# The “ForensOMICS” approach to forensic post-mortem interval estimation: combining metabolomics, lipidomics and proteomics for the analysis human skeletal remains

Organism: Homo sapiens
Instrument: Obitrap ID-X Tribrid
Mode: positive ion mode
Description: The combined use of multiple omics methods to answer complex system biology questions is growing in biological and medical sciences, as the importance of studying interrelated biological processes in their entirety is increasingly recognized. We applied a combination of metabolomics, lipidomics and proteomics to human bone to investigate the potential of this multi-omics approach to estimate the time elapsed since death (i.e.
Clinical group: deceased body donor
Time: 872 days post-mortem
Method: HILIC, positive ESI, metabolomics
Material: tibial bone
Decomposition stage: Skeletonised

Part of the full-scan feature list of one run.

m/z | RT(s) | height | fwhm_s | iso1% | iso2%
820.509 | 298 | 4.1e4 | 11 | - | -
206.045 | 298 | 1.5e5 | 5 | - | -
129.102 | 299 | 6.1e4 | 6 | - | -
170.117 | 300 | 7.8e4 | 7 | - | -
640.737 | 300 | 4.8e4 | 8 | - | -
663.452 | 300 | 4.2e4 | 9 | - | -
202.143 | 301 | 5.6e4 | 6 | - | -
557.412 | 302 | 4.8e5 | 16 | 26 | -
535.399 | 302 | 4.1e5 | 8 | - | -
813.570 | 302 | 4.0e5 | 6 | - | -
601.939 | 302 | 4.0e5 | 11 | - | -
770.548 | 302 | 2.8e5 | 11 | - | -
778.044 | 302 | 2.2e5 | 12 | 14 | -
753.469 | 302 | 2.1e5 | 6 | 70 | -
646.467 | 302 | 2.1e5 | 9 | 45 | -
731.457 | 302 | 1.9e5 | 11 | 76 | -
652.410 | 302 | 1.8e5 | 4 | 31 | -
622.103 | 302 | 1.6e5 | 4 | - | -
687.932 | 302 | 1.5e5 | 10 | - | -
621.893 | 302 | 1.4e5 | 3 | 64 | -
775.482 | 302 | 1.4e5 | 10 | 41 | -
949.720 | 302 | 1.3e5 | 2 | 41 | -
744.581 | 302 | 1.3e5 | 6 | 43 | -
727.023 | 302 | 1.3e5 | 4 | - | -
563.735 | 302 | 1.3e5 | 6 | - | -
710.446 | 302 | 1.2e5 | 4 | - | -
360.237 | 302 | 1.1e5 | 5 | 18 | -
797.495 | 302 | 1.1e5 | 12 | 94 | -
843.581 | 302 | 1.1e5 | 8 | 117 | -
305.156 | 302 | 1.0e5 | 3 | - | -
651.119 | 302 | 9.7e4 | 3 | - | -
611.052 | 302 | 9.7e4 | 4 | 97 | -
568.477 | 302 | 9.7e4 | 11 | - | -
713.008 | 302 | 9.5e4 | 3 | - | -
554.058 | 302 | 9.4e4 | 13 | - | -
800.559 | 302 | 9.1e4 | 4 | - | -
888.108 | 302 | 8.9e4 | 3 | - | -
550.919 | 302 | 8.6e4 | 4 | - | -
609.385 | 302 | 8.5e4 | 4 | - | -
332.330 | 302 | 8.3e4 | 16 | - | -
393.209 | 302 | 7.9e4 | 4 | - | -
902.626 | 302 | 7.5e4 | 3 | - | -
666.421 | 302 | 7.4e4 | 7 | - | -
578.368 | 302 | 7.0e4 | 5 | - | -
597.044 | 302 | 6.8e4 | 3 | - | -
924.639 | 302 | 6.5e4 | 5 | - | -
270.144 | 302 | 6.0e4 | 9 | - | -
345.231 | 302 | 5.7e4 | 11 | - | -
217.104 | 302 | 5.7e4 | 4 | - | -
453.416 | 302 | 5.6e4 | 4 | - | -
355.208 | 302 | 5.5e4 | 4 | - | -
665.794 | 302 | 5.4e4 | 8 | - | -
716.435 | 302 | 5.3e4 | 5 | - | -
245.185 | 302 | 5.3e4 | 12 | - | -
697.439 | 302 | 5.2e4 | 4 | - | -
483.407 | 302 | 5.1e4 | 8 | - | -
261.130 | 302 | 5.0e4 | 15 | - | -
600.381 | 302 | 5.0e4 | 5 | - | -
680.804 | 302 | 4.9e4 | 15 | - | -
569.067 | 302 | 4.8e4 | 8 | - | -
430.264 | 302 | 4.6e4 | 5 | - | -
439.382 | 302 | 4.5e4 | 6 | - | -
597.511 | 302 | 4.4e4 | 18 | - | -
672.409 | 302 | 4.4e4 | 4 | - | -
284.206 | 302 | 4.3e4 | 4 | - | -
375.347 | 302 | 4.1e4 | 39 | - | -
230.174 | 302 | 4.1e4 | 19 | - | -
342.212 | 302 | 4.0e4 | 6 | - | -
277.190 | 302 | 4.0e4 | 10 | - | -
578.745 | 303 | 4.0e4 | 4 | - | -
173.459 | 304 | 1.1e5 | 8 | - | -
523.669 | 304 | 6.2e4 | 11 | - | -
514.226 | 305 | 1.6e5 | 6 | - | -
478.190 | 305 | 1.2e5 | 5 | 26 | -
456.208 | 305 | 9.5e4 | 6 | - | -
126.054 | 305 | 4.7e5 | 2 | - | -
240.027 | 305 | 1.2e5 | 5 | - | -
475.218 | 306 | 4.1e4 | 5 | - | -
515.229 | 306 | 4.6e4 | 5 | - | -
159.027 | 308 | 1.9e5 | 6 | - | -
489.816 | 308 | 4.3e4 | 3 | - | -
185.128 | 309 | 4.0e4 | 6 | - | -
637.113 | 310 | 4.2e4 | 25 | - | -
204.159 | 311 | 4.5e4 | 13 | - | -
271.139 | 312 | 5.3e4 | 8 | - | -
293.121 | 313 | 9.8e4 | 6 | - | -
136.048 | 313 | 6.0e4 | 6 | - | -
174.123 | 314 | 4.9e5 | 7 | 8 | -
151.144 | 315 | 4.6e4 | 6 | - | -
627.434 | 317 | 5.7e4 | 9 | - | -
161.128 | 318 | 2.2e5 | 6 | - | -
217.190 | 318 | 4.1e4 | 3 | - | -
527.903 | 319 | 3.5e5 | 190 | 8 | -
173.128 | 319 | 2.2e5 | 5 | - | -
622.103 | 319 | 1.1e5 | 14 | - | -
438.378 | 319 | 1.0e5 | 54 | - | -
555.352 | 319 | 9.8e4 | 5 | - | -
214.118 | 319 | 8.4e4 | 6 | - | -
793.061 | 319 | 7.9e4 | 10 | - | -
496.420 | 319 | 6.8e4 | 16 | - | -
594.945 | 319 | 6.6e4 | 13 | - | -
569.067 | 319 | 4.9e4 | 27 | - | -
583.743 | 319 | 4.5e4 | 13 | - | -
784.487 | 319 | 4.3e4 | 12 | - | -
121.064 | 320 | 2.9e5 | 2 | - | -
483.186 | 321 | 6.8e4 | 9 | - | -
200.102 | 321 | 4.1e4 | 5 | - | -
126.054 | 323 | 3.6e5 | 5 | - | -
579.926 | 323 | 3.1e5 | 66 | - | -
879.610 | 323 | 1.5e5 | 6 | 66 | -
180.101 | 323 | 1.3e5 | 7 | - | -
247.143 | 323 | 1.0e5 | 5 | - | -
182.128 | 323 | 7.2e4 | 5 | - | -
611.721 | 323 | 3.9e4 | 8 | - | -
138.091 | 323 | 3.3e5 | 6 | 15 | -
535.900 | 323 | 2.9e5 | 3 | - | -
835.584 | 323 | 2.6e5 | 18 | 93 | -
326.377 | 323 | 2.5e5 | 6 | - | -
860.664 | 323 | 2.2e5 | 15 | - | -
814.574 | 323 | 2.2e5 | 2 | - | -
948.716 | 323 | 1.9e5 | 50 | - | -
304.299 | 323 | 1.9e5 | 15 | - | -
772.612 | 323 | 1.7e5 | 18 | 40 | -
526.430 | 323 | 1.7e5 | 11 | 24 | -
756.532 | 323 | 1.6e5 | 2 | - | -
788.607 | 323 | 1.5e5 | 2 | 38 | -
775.983 | 323 | 1.5e5 | 2 | - | -
821.568 | 323 | 1.4e5 | 32 | 57 | -
920.685 | 323 | 1.4e5 | 5 | - | -
728.586 | 323 | 1.4e5 | 9 | 52 | -
534.051 | 323 | 1.4e5 | 16 | - | -
640.534 | 323 | 1.4e5 | 5 | - | -
621.892 | 323 | 1.4e5 | 4 | - | -
684.560 | 323 | 1.3e5 | 9 | 48 | -
549.061 | 323 | 1.3e5 | 2 | - | -
905.693 | 323 | 1.3e5 | 3 | 46 | -
682.997 | 323 | 1.2e5 | 3 | - | -
508.456 | 323 | 1.2e5 | 5 | - | -
638.971 | 323 | 1.2e5 | 3 | - | -
797.997 | 323 | 1.2e5 | 4 | - | -
832.633 | 323 | 1.2e5 | 9 | - | -
843.581 | 323 | 1.1e5 | 4 | 82 | -
389.257 | 323 | 1.1e5 | 7 | - | -
570.456 | 323 | 1.0e5 | 23 | - | -
817.641 | 323 | 1.0e5 | 3 | - | -
349.183 | 323 | 9.8e4 | 2 | - | -
483.877 | 323 | 9.8e4 | 4 | - | -
885.547 | 323 | 9.8e4 | 4 | - | -
964.711 | 323 | 9.8e4 | 10 | - | -
771.049 | 323 | 9.5e4 | 23 | - | -
744.581 | 323 | 9.2e4 | 11 | 50 | -
636.444 | 323 | 9.1e4 | 5 | - | -
568.477 | 323 | 9.1e4 | 3 | - | -
305.156 | 323 | 8.9e4 | 6 | - | -
993.746 | 323 | 8.8e4 | 13 | - | -
710.447 | 323 | 8.6e4 | 2 | - | -
732.458 | 323 | 8.4e4 | 2 | - | -
118.065 | 323 | 8.2e4 | 5 | - | -
612.503 | 323 | 7.7e4 | 6 | - | -
865.594 | 323 | 7.4e4 | 4 | - | -
452.394 | 323 | 7.4e4 | 6 | - | -
863.533 | 323 | 6.9e4 | 2 | - | -
614.482 | 323 | 6.8e4 | 7 | - | -
946.151 | 323 | 6.6e4 | 10 | - | -
887.607 | 323 | 6.6e4 | 5 | - | -
480.425 | 323 | 6.4e4 | 6 | - | -
103.054 | 323 | 6.0e4 | 5 | - | -
968.165 | 323 | 6.0e4 | 5 | - | -
372.259 | 323 | 5.9e4 | 4 | - | -
408.367 | 323 | 5.8e4 | 9 | - | -
261.130 | 323 | 5.5e4 | 6 | - | -
437.235 | 323 | 5.3e4 | 2 | - | -
815.075 | 323 | 5.1e4 | 7 | - | -
445.789 | 323 | 5.0e4 | 4 | - | -
543.338 | 323 | 4.6e4 | 4 | - | -
385.378 | 323 | 4.5e4 | 8 | - | -
584.471 | 323 | 4.5e4 | 6 | - | -
862.671 | 323 | 4.3e4 | 6 | - | -
198.087 | 323 | 4.3e4 | 5 | - | -
658.508 | 323 | 4.3e4 | 8 | - | -
364.342 | 323 | 4.1e4 | 7 | - | -
909.620 | 323 | 4.1e4 | 10 | - | -
924.639 | 323 | 4.0e4 | 10 | - | -
640.401 | 323 | 4.0e4 | 19 | - | -
173.461 | 327 | 9.5e4 | 3 | - | -
218.174 | 327 | 5.4e4 | 8 | - | -
268.103 | 328 | 2.8e5 | 7 | 14 | -
426.234 | 329 | 5.4e4 | 8 | - | -
524.707 | 330 | 6.3e4 | 7 | - | -
519.375 | 330 | 6.0e4 | 4 | - | -
554.392 | 330 | 5.4e4 | 19 | - | -
329.243 | 330 | 5.2e4 | 7 | - | -
448.216 | 330 | 4.4e4 | 6 | - | -
364.158 | 331 | 8.6e4 | 6 | - | -
577.742 | 332 | 1.8e5 | 70 | - | -
607.428 | 332 | 1.3e5 | 25 | - | -
146.081 | 332 | 1.2e5 | 6 | - | -
342.176 | 332 | 6.1e4 | 8 | - | -
626.395 | 332 | 4.9e4 | 6 | - | -
600.430 | 332 | 4.3e4 | 2 | - | -
